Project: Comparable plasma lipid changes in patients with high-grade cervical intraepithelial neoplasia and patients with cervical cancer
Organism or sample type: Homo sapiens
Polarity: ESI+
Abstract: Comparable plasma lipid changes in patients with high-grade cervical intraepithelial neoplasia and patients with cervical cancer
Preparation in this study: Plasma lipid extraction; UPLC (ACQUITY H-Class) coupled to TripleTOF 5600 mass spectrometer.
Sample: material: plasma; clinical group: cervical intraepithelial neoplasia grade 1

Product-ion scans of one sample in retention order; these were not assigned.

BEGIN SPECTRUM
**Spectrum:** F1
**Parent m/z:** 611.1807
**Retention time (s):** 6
611.179 (Intensität 100)
611.172 (Intensität 69)
611.189 (Intensität 54)
356.074 (Intensität 8)
281.044 (Intensität 4)
355.077 (Intensität 4)
401.984 (Intensität 4)
442.862 (Intensität 4)
488.844 (Intensität 4)
504.889 (Intensität 4)
505.096 (Intensität 4)
505.810 (Intensität 4)
506.761 (Intensität 4)
508.028 (Intensität 4)
526.812 (Intensität 4)
548.112 (Intensität 4)
548.823 (Intensität 4)
548.909 (Intensität 4)
549.035 (Intensität 4)
END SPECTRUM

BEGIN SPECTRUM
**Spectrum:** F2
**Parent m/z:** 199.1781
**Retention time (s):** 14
158.017 (Intensität 100)
158.013 (Intensität 74)
158.010 (Intensität 58)
98.975 (Intensität 26)
98.980 (Intensität 26)
111.116 (Intensität 10)
111.125 (Intensität 10)
157.974 (Intensität 10)
55.064 (Intensität 5)
END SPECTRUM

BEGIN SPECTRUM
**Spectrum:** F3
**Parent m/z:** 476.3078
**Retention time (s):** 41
476.304 (Intensität 100)
459.277 (Intensität 22)
459.290 (Intensität 18)
459.284 (Intensität 15)
177.108 (Intensität 7)
265.167 (Intensität 7)
459.265 (Intensität 7)
88.111 (Intensität 4)
459.341 (Intensität 4)
474.797 (Intensität 4)
END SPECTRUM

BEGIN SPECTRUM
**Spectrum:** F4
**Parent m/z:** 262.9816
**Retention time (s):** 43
262.979 (Intensität 100)
104.993 (Intensität 23)
104.990 (Intensität 10)
55.067 (Intensität 3)
END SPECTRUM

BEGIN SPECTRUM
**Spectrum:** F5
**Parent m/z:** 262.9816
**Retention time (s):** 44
262.982 (Intensität 100)
104.989 (Intensität 27)
104.995 (Intensität 27)
128.951 (Intensität 7)
180.978 (Intensität 7)
END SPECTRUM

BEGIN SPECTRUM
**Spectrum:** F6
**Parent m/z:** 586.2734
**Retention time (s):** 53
586.271 (Intensität 100)
299.133 (Intensität 17)
299.143 (Intensität 17)
300.138 (Intensität 17)
300.148 (Intensität 17)
135.850 (Intensität 3)
END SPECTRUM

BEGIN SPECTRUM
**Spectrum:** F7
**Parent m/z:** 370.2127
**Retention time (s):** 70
370.208 (Intensität 100)
370.214 (Intensität 64)
59.061 (Intensität 26)
312.159 (Intensität 23)
312.154 (Intensität 16)
59.072 (Intensität 13)
215.135 (Intensität 6)
227.063 (Intensität 6)
312.147 (Intensität 6)
59.085 (Intensität 3)
84.080 (Intensität 3)
173.124 (Intensität 3)
201.115 (Intensität 3)
205.195 (Intensität 3)
311.970 (Intensität 3)
END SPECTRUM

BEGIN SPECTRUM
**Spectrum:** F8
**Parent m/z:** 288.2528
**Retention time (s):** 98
271.260 (Intensität 100)
288.251 (Intensität 89)
271.269 (Intensität 66)
271.273 (Intensität 66)
106.086 (Intensität 22)
270.244 (Intensität 22)
59.068 (Intensität 11)
END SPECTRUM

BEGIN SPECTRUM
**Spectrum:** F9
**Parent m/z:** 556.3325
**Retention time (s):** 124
556.328 (Intensität 100)
521.419 (Intensität 13)
539.443 (Intensität 13)
104.108 (Intensität 6)
END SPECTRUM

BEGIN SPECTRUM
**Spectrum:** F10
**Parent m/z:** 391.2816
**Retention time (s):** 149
391.277 (Intensität 100)
149.023 (Intensität 95)
149.030 (Intensität 26)
167.033 (Intensität 26)
113.130 (Intensität 17)
167.029 (Intensität 17)
279.152 (Intensität 17)
279.161 (Intensität 17)
167.037 (Intensität 13)
261.150 (Intensität 13)
261.143 (Intensität 8)
END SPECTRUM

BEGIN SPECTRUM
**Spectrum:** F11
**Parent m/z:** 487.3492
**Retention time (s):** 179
487.348 (Intensität 100)
346.335 (Intensität 81)
346.330 (Intensität 70)
346.340 (Intensität 39)
346.348 (Intensität 32)
346.319 (Intensität 14)
142.027 (Intensität 3)
345.292 (Intensität 3)
END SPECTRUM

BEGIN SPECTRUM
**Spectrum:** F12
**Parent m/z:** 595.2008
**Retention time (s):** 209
595.203 (Intensität 100)
595.210 (Intensität 57)
59.062 (Intensität 14)
END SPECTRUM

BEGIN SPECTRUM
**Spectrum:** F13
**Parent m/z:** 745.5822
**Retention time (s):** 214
745.578 (Intensität 100)
745.589 (Intensität 81)
248.239 (Intensität 6)
490.860 (Intensität 6)
683.406 (Intensität 6)
683.790 (Intensität 6)
684.256 (Intensität 6)
END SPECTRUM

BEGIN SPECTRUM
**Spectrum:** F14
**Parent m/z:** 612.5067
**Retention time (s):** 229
612.505 (Intensität 100)
177.110 (Intensität 12)
297.244 (Intensität 12)
595.488 (Intensität 12)
END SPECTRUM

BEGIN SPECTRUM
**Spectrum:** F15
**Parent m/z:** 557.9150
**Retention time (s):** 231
557.909 (Intensität 100)
557.919 (Intensität 65)
549.398 (Intensität 13)
177.109 (Intensität 9)
437.277 (Intensität 9)
549.389 (Intensität 9)
END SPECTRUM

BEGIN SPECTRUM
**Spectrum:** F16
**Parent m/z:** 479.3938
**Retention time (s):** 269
479.391 (Intensität 100)
479.401 (Intensität 90)
88.112 (Intensität 58)
88.115 (Intensität 42)
89.115 (Intensität 16)
59.059 (Intensität 5)
END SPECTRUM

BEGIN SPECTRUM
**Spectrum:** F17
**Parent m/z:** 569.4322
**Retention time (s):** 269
569.434 (Intensität 100)
569.440 (Intensität 72)
259.203 (Intensität 9)
477.358 (Intensität 9)
552.452 (Intensität 9)
END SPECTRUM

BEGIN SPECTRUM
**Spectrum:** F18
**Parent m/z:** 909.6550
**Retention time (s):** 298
909.650 (Intensität 100)
669.686 (Intensität 4)
847.453 (Intensität 4)
847.535 (Intensität 4)
847.803 (Intensität 4)
847.869 (Intensität 4)
847.930 (Intensität 4)
848.078 (Intensität 4)
849.338 (Intensität 4)
END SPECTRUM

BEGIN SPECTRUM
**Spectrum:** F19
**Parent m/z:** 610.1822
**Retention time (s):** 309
610.178 (Intensität 100)
610.189 (Intensität 57)
355.076 (Intensität 7)
593.527 (Intensität 5)
608.337 (Intensität 5)
281.050 (Intensität 5)
355.065 (Intensität 5)
577.127 (Intensität 5)
END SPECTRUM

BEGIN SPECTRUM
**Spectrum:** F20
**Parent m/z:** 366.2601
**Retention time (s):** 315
366.257 (Intensität 100)
88.116 (Intensität 96)
366.265 (Intensität 68)
88.119 (Intensität 60)
88.109 (Intensität 50)
85.105 (Intensität 9)
END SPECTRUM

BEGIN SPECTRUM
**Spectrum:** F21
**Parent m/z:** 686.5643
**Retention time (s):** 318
686.568 (Intensität 100)
686.556 (Intensität 59)
391.296 (Intensität 9)
669.541 (Intensität 9)
END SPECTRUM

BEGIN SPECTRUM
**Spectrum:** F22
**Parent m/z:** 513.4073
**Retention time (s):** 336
513.401 (Intensität 100)
513.414 (Intensität 99)
504.867 (Intensität 18)
505.378 (Intensität 12)
59.066 (Intensität 6)
411.289 (Intensität 6)
453.901 (Intensität 6)
455.383 (Intensität 6)
468.345 (Intensität 6)
469.187 (Intensität 6)
469.790 (Intensität 6)
469.925 (Intensität 6)
491.408 (Intensität 6)
495.070 (Intensität 6)
END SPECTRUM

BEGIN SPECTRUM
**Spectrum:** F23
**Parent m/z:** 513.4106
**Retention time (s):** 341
513.413 (Intensität 100)
513.404 (Intensität 88)
504.866 (Intensität 18)
88.123 (Intensität 6)
428.932 (Intensität 6)
447.401 (Intensität 6)
455.350 (Intensität 6)
464.424 (Intensität 6)
468.149 (Intensität 6)
469.183 (Intensität 6)
469.863 (Intensität 6)
472.123 (Intensität 6)
472.328 (Intensität 6)
END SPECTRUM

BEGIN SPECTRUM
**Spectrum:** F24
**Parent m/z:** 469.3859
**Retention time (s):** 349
469.385 (Intensität 100)
452.327 (Intensität 20)
460.844 (Intensität 20)
59.059 (Intensität 10)
88.116 (Intensität 10)
408.202 (Intensität 10)
408.748 (Intensität 10)
409.028 (Intensität 10)
409.185 (Intensität 10)
409.210 (Intensität 10)
411.185 (Intensität 10)
452.252 (Intensität 10)
END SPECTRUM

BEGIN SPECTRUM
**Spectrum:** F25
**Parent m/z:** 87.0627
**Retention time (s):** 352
87.061 (Intensität 100)
59.051 (Intensität 16)
59.058 (Intensität 16)
59.066 (Intensität 8)
59.074 (Intensität 8)
69.041 (Intensität 8)
END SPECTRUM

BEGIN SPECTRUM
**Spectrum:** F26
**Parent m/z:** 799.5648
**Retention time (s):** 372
799.573 (Intensität 100)
799.557 (Intensität 77)
781.541 (Intensität 33)
781.510 (Intensität 14)
781.573 (Intensität 14)
184.073 (Intensität 5)
END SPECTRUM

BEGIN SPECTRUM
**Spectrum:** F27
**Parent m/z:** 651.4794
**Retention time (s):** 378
651.472 (Intensität 100)
651.479 (Intensität 67)
651.486 (Intensität 51)
184.076 (Intensität 11)
59.064 (Intensität 4)
END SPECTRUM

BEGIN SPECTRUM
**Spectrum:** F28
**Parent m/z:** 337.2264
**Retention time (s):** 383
59.062 (Intensität 100)
337.229 (Intensität 35)
END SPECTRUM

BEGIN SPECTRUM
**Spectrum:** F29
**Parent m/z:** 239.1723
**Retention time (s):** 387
133.081 (Intensität 100)
84.081 (Intensität 65)
89.058 (Intensität 65)
151.102 (Intensität 65)
180.978 (Intensität 65)
221.117 (Intensität 65)
198.060 (Intensität 32)
212.946 (Intensität 32)
221.023 (Intensität 32)
221.096 (Intensität 32)
221.155 (Intensität 32)
END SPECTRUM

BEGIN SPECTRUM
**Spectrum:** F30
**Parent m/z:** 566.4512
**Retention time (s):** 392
566.445 (Intensität 100)
566.455 (Intensität 92)
101.104 (Intensität 4)
104.102 (Intensität 4)
153.067 (Intensität 4)
399.947 (Intensität 4)
403.081 (Intensität 4)
440.868 (Intensität 4)
460.926 (Intensität 4)
461.376 (Intensität 4)
462.858 (Intensität 4)
462.934 (Intensität 4)
478.067 (Intensität 4)
END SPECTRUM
